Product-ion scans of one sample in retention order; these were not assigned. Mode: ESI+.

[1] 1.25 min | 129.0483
{"moz": [93.953, 129.051],
 "ab": [12, 100]}

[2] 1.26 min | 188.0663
{"moz": [146.057, 148.044, 151.997, 152.947, 153.891, 153.957, 162.011, 164.011, 170.963],
 "ab": [100, 26, 24, 16, 4, 18, 14, 17, 21]}

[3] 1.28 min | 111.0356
{"moz": [79.017, 81.542, 90.523, 98.511, 99.531, 108.536],
 "ab": [36, 20, 29, 86, 100, 7]}

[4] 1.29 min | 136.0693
{"moz": [116.030, 136.073],
 "ab": [12, 100]}

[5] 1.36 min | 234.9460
{"moz": [119.004, 164.983, 198.045, 199.900, 207.050, 209.076, 211.011, 212.007, 219.047, 219.136],
 "ab": [34, 100, 57, 34, 52, 61, 86, 26, 92, 90]}

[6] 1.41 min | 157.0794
{"moz": [97.058, 129.978, 133.981, 138.992, 139.073, 142.978, 144.915],
 "ab": [40, 37, 100, 25, 34, 48, 6]}

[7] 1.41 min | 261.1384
{"moz": [132.102, 148.059, 149.064, 170.056, 188.888, 197.051, 215.054, 216.082, 223.056, 227.042, 234.061, 243.959, 244.108, 261.142],
 "ab": [33, 19, 19, 16, 22, 8, 20, 18, 17, 8, 11, 15, 10, 100]}

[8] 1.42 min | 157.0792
{"moz": [102.967, 112.038, 114.069, 120.982, 138.979, 145.063, 157.082],
 "ab": [10, 12, 20, 10, 15, 20, 100]}

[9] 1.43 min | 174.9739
{"moz": [101.059, 106.988, 114.091, 143.001, 156.959],
 "ab": [50, 46, 100, 72, 90]}

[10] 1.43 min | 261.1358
{"moz": [86.093, 130.043, 132.101, 168.976, 169.022, 198.986, 201.218, 213.083, 217.068, 244.118, 261.134],
 "ab": [7, 10, 100, 14, 5, 14, 4, 22, 19, 19, 65]}

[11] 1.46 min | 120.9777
{"moz": [84.958, 102.969, 104.065],
 "ab": [100, 30, 13]}

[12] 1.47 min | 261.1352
{"moz": [132.104, 165.126, 179.037, 227.167, 233.070, 234.951, 244.086, 244.940, 245.068, 248.941, 261.131],
 "ab": [21, 4, 14, 13, 9, 17, 16, 11, 14, 31, 100]}

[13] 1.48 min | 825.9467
{"moz": [157.077, 245.899, 247.897, 256.922, 293.947, 294.930, 337.908, 357.904, 419.917, 449.908, 451.914, 550.735, 576.769, 581.960, 689.998, 693.949, 710.840, 788.636],
 "ab": [35, 100, 59, 47, 57, 84, 55, 52, 58, 46, 33, 35, 65, 38, 53, 39, 62, 46]}

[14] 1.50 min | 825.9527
{"moz": [131.972, 268.029, 300.838, 338.945, 339.898, 469.915, 541.941, 581.927, 620.725, 643.775, 644.835, 658.322, 665.918, 674.005, 693.958, 695.927, 730.924, 779.682],
 "ab": [15, 15, 37, 40, 35, 53, 27, 61, 14, 60, 43, 39, 46, 31, 100, 40, 39, 31]}

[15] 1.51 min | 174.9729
{"moz": [114.102, 115.046, 116.077, 125.001, 129.071, 157.089, 158.005, 174.977],
 "ab": [10, 14, 3, 10, 10, 9, 18, 100]}

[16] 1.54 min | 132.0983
{"moz": [108.956, 113.964, 132.101],
 "ab": [31, 50, 100]}

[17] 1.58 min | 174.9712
{"moz": [106.992, 121.128, 128.103, 138.962, 140.844, 156.951, 158.087, 158.969, 162.008, 163.064],
 "ab": [67, 12, 45, 58, 8, 54, 71, 79, 57, 100]}

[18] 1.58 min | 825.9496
{"moz": [246.926, 263.894, 331.968, 335.902, 339.894, 357.890, 375.027, 453.971, 565.975, 575.138, 593.531, 593.752, 624.767, 693.945, 711.223, 795.959, 822.008, 825.962],
 "ab": [9, 4, 9, 11, 8, 8, 5, 2, 5, 5, 2, 4, 9, 20, 4, 2, 9, 100]}

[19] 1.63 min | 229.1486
{"moz": [97.986, 99.043, 116.066, 133.861, 141.958, 169.091, 204.947, 209.982, 210.949],
 "ab": [15, 100, 64, 16, 38, 60, 45, 60, 64]}

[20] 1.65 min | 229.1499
{"moz": [116.067, 161.979, 167.083, 168.068, 186.964, 199.077, 210.974, 224.990, 229.151],
 "ab": [20, 19, 5, 21, 21, 28, 17, 22, 100]}

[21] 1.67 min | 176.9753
{"moz": [97.006, 141.954, 143.008, 143.104, 158.001, 158.966, 159.961, 176.977],
 "ab": [33, 57, 41, 22, 41, 100, 15, 38]}

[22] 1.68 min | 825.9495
{"moz": [80.937, 263.906, 319.222, 337.896, 355.928, 377.915, 544.828, 581.935, 618.971, 634.726, 673.946, 690.000, 693.937, 713.977, 727.766, 730.308, 737.714, 822.028],
 "ab": [36, 86, 59, 100, 54, 39, 39, 82, 40, 40, 59, 47, 72, 63, 61, 87, 57, 61]}

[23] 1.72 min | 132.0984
{"moz": [86.095, 113.965, 132.100],
 "ab": [30, 16, 100]}

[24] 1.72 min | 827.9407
{"moz": [245.901, 283.972, 349.927, 357.908, 452.918, 469.919, 561.953, 581.927, 583.940, 693.937, 694.940, 696.938, 718.739, 746.343, 751.790, 825.860, 825.910, 825.965],
 "ab": [11, 11, 12, 14, 11, 21, 8, 12, 14, 21, 13, 10, 11, 12, 9, 14, 9, 100]}

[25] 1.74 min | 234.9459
{"moz": [152.915, 177.007, 195.017, 219.050, 234.945],
 "ab": [26, 33, 22, 16, 100]}

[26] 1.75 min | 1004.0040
{"moz": [157.082, 276.717, 347.938, 445.844, 554.764, 727.201, 782.862, 792.719, 902.024, 922.038, 926.203, 943.985, 944.990, 945.045],
 "ab": [14, 6, 13, 16, 12, 17, 13, 10, 6, 3, 6, 100, 17, 8]}

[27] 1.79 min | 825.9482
{"moz": [175.993, 215.966, 247.891, 254.926, 265.901, 282.971, 321.929, 330.901, 380.822, 391.934, 471.908, 475.548, 551.835, 569.697, 618.817, 640.928, 693.927, 763.046],
 "ab": [60, 52, 66, 83, 60, 58, 57, 68, 71, 57, 63, 100, 85, 69, 49, 51, 55, 48]}

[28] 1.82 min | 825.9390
{"moz": [207.100, 307.906, 343.936, 455.763, 467.923, 505.937, 543.964, 578.837, 581.923, 582.203, 582.897, 605.702, 623.913, 642.745, 652.892, 693.944, 705.385, 714.281],
 "ab": [34, 43, 55, 49, 54, 49, 41, 55, 38, 41, 31, 35, 55, 56, 32, 100, 41, 43]}

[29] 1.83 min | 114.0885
{"moz": [97.028],
 "ab": [100]}

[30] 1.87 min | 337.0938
{"moz": [95.084, 130.957, 150.029, 211.203, 223.050, 223.100, 243.021, 277.022, 294.982, 296.845, 310.903, 318.904, 335.169, 335.216, 335.245],
 "ab": [34, 8, 32, 24, 37, 28, 24, 49, 42, 40, 40, 6, 100, 17, 19]}

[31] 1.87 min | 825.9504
{"moz": [236.962, 259.949, 337.894, 345.947, 531.938, 557.613, 561.973, 579.951, 583.947, 636.919, 659.176, 673.954, 713.144, 744.987, 755.973, 783.951, 812.106, 822.033],
 "ab": [81, 73, 100, 51, 72, 83, 99, 49, 84, 85, 71, 50, 57, 50, 61, 69, 53, 51]}

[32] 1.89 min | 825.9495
{"moz": [216.960, 291.090, 312.092, 420.832, 453.960, 480.318, 487.919, 581.933, 628.781, 639.776, 666.706, 693.935, 696.952, 722.706, 821.990, 822.041, 823.022, 825.960],
 "ab": [10, 7, 10, 7, 8, 9, 10, 7, 8, 11, 8, 9, 8, 14, 13, 10, 8, 100]}

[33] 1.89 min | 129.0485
{"moz": [88.981, 100.081, 129.048],
 "ab": [63, 29, 100]}

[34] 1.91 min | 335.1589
{"moz": [195.906, 208.809, 252.921, 269.059, 294.915, 312.939, 317.308, 326.917],
 "ab": [100, 17, 33, 80, 75, 36, 71, 49]}

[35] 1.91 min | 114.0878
{"moz": [108.953, 114.089],
 "ab": [4, 100]}

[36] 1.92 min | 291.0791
{"moz": [119.050, 123.042, 124.045, 137.058, 139.038, 140.044, 153.055, 154.058, 160.067, 165.052, 166.054, 179.067, 189.050, 205.088, 248.006, 261.114, 269.936, 284.928],
 "ab": [7, 60, 5, 6, 100, 16, 9, 6, 6, 41, 16, 13, 11, 5, 5, 7, 12, 9]}

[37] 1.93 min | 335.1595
{"moz": [240.925, 245.874, 290.892, 300.847, 307.993, 310.011, 312.931, 333.198],
 "ab": [56, 100, 52, 63, 22, 9, 48, 51]}

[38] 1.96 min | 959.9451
{"moz": [144.068, 301.933, 405.245, 423.126, 515.433, 556.390, 567.079, 630.166, 636.758, 689.318, 690.812, 716.010, 735.861, 769.976, 800.718, 850.812, 921.997, 958.002],
 "ab": [23, 17, 26, 16, 40, 6, 18, 28, 5, 6, 6, 7, 13, 13, 19, 13, 15, 100]}

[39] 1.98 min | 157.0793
{"moz": [102.968, 106.993, 120.981, 121.103, 124.954, 157.082],
 "ab": [11, 14, 14, 8, 11, 100]}

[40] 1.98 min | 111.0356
{"moz": [88.026, 90.008, 99.011, 106.993, 111.036],
 "ab": [78, 15, 62, 13, 100]}

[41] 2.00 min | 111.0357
{"moz": [79.013, 82.017, 88.022, 102.094, 109.040],
 "ab": [42, 37, 100, 43, 61]}

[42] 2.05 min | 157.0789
{"moz": [112.980, 124.998, 133.975, 147.074],
 "ab": [15, 66, 100, 15]}

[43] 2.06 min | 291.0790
{"moz": [108.077, 123.044, 124.044, 139.038, 140.043, 147.043, 151.038, 161.071, 165.054, 166.060, 179.071, 207.065, 209.159, 273.070],
 "ab": [2, 38, 3, 100, 4, 8, 3, 3, 35, 3, 5, 12, 2, 7]}

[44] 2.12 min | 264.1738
{"moz": [113.016, 146.079, 163.925, 166.088, 170.191, 174.785, 203.038, 234.287, 246.173, 251.084],
 "ab": [25, 100, 18, 19, 4, 4, 4, 5, 24, 16]}

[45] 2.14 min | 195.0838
{"moz": [84.959, 121.073, 125.979, 135.020, 138.070, 139.022, 140.958, 151.005, 158.976, 175.991, 176.986, 195.086],
 "ab": [4, 2, 7, 5, 6, 5, 6, 6, 8, 7, 14, 100]}

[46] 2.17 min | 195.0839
{"moz": [110.068, 130.998, 135.000, 137.095, 138.065, 158.921, 158.969, 163.064, 167.026, 176.979, 177.005, 177.976, 178.045, 179.022, 185.059, 185.086, 195.088],
 "ab": [3, 4, 7, 4, 13, 5, 5, 7, 5, 29, 7, 4, 1, 5, 4, 6, 100]}

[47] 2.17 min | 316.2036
{"moz": [102.089, 115.037, 123.115, 129.110, 149.058, 151.074, 206.031, 220.895, 259.108, 262.921, 293.941, 298.245],
 "ab": [78, 38, 69, 92, 97, 71, 69, 63, 100, 89, 67, 70]}

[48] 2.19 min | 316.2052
{"moz": [84.076, 102.090, 123.114, 232.050, 297.953],
 "ab": [56, 89, 100, 60, 21]}

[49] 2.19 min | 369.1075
{"moz": [123.143, 125.131, 137.063, 193.091, 258.058, 268.869, 269.031, 302.151, 303.009, 315.118, 315.882, 330.941, 341.126, 346.362, 349.927, 363.445],
 "ab": [14, 61, 55, 70, 59, 84, 63, 85, 72, 59, 100, 47, 40, 86, 64, 14]}

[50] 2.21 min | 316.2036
{"moz": [102.091, 102.118, 123.109, 170.978, 178.066, 179.065, 202.045, 203.136, 209.085, 215.075, 227.092, 250.996, 251.096, 268.040, 281.103, 283.092, 289.108, 299.105],
 "ab": [100, 17, 22, 20, 18, 18, 21, 19, 66, 26, 33, 27, 19, 19, 36, 19, 19, 26]}

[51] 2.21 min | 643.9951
{"moz": [136.011, 176.104, 185.013, 186.084, 191.020, 262.132, 317.861, 355.708, 413.096, 427.224, 471.675, 475.130, 477.529, 484.054, 532.040, 535.149, 623.056, 627.385],
 "ab": [49, 61, 68, 52, 46, 87, 100, 47, 49, 60, 43, 39, 71, 66, 61, 65, 60, 39]}

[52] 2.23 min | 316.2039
{"moz": [81.069, 102.094, 152.047, 182.043, 185.077, 187.108, 194.061, 195.055, 209.115, 219.103, 228.095, 271.010, 281.101, 297.064, 298.139, 299.269, 304.998, 314.232],
 "ab": [49, 74, 43, 63, 55, 49, 55, 44, 60, 40, 43, 60, 100, 45, 64, 46, 60, 59]}

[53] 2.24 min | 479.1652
{"moz": [170.058, 178.058, 185.075, 209.077, 219.105, 227.091, 251.096, 280.093, 281.100, 299.106, 307.916, 317.139, 325.138, 328.988, 373.120, 377.165, 417.911, 444.735],
 "ab": [30, 30, 69, 44, 28, 100, 44, 29, 37, 44, 40, 26, 33, 41, 26, 26, 27, 33]}

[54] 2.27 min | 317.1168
{"moz": [167.073, 182.058, 189.011, 192.907, 194.061, 197.078, 197.107, 209.087, 210.087, 219.098, 227.087, 228.895, 233.909, 251.091, 263.091, 269.098, 281.102, 300.128],
 "ab": [15, 21, 17, 16, 100, 30, 14, 23, 24, 15, 80, 14, 24, 41, 14, 15, 68, 15]}

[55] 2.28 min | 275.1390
{"moz": [167.062, 168.065, 185.009, 185.077, 187.023, 191.057, 197.196, 216.935, 224.074, 224.105, 229.072, 249.100, 250.942, 252.969, 259.129],
 "ab": [11, 86, 92, 55, 80, 70, 83, 45, 56, 57, 100, 75, 24, 94, 82]}

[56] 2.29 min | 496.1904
{"moz": [133.051, 173.076, 181.053, 185.077, 199.085, 203.969, 209.075, 227.087, 227.105, 259.077, 313.063, 330.040, 331.350, 369.894, 390.356, 395.172, 436.911, 443.829],
 "ab": [10, 13, 11, 100, 13, 10, 24, 12, 12, 20, 10, 17, 16, 15, 13, 12, 20, 13]}

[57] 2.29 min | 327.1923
{"moz": [88.933, 89.061, 89.081, 89.102, 133.084, 133.113, 169.055, 177.110, 179.147, 185.078, 239.145, 240.150, 241.214, 268.076, 270.924, 283.170, 308.894, 308.959],
 "ab": [18, 32, 14, 18, 100, 12, 17, 72, 13, 21, 24, 18, 14, 25, 15, 42, 17, 11]}

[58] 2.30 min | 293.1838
{"moz": [102.088, 132.068, 145.050, 202.107, 203.109, 216.051, 228.124, 228.148, 239.955, 240.069, 242.125, 272.978, 275.160, 275.196, 282.905, 284.187, 291.076, 291.213],
 "ab": [57, 26, 25, 100, 33, 18, 35, 38, 23, 26, 18, 22, 37, 30, 27, 27, 22, 20]}

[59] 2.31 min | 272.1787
{"moz": [172.997, 215.066, 225.109, 226.046, 234.957, 237.152, 252.960, 255.916, 256.194],
 "ab": [49, 83, 63, 88, 80, 46, 82, 100, 26]}

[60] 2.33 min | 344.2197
{"moz": [133.084, 177.111, 188.110, 209.014, 241.073, 246.141, 260.906, 265.159, 278.914, 283.180, 286.183, 299.076, 307.302, 310.001, 327.202, 327.237, 328.212, 342.202],
 "ab": [15, 8, 13, 6, 8, 8, 12, 10, 8, 9, 11, 13, 9, 11, 100, 10, 12, 10]}

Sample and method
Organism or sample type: Homo sapiens
MS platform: maXis
Study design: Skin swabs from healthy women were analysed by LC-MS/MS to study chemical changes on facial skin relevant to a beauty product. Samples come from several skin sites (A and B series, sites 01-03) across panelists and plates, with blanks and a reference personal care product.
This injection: material: facial skin swab; extract: ethanol-water 1:1; clinical group: healthy; method: C18 reverse phase, ESI positive, maXis
Title: Shiseido skin samples
Tags: skin, beauty products
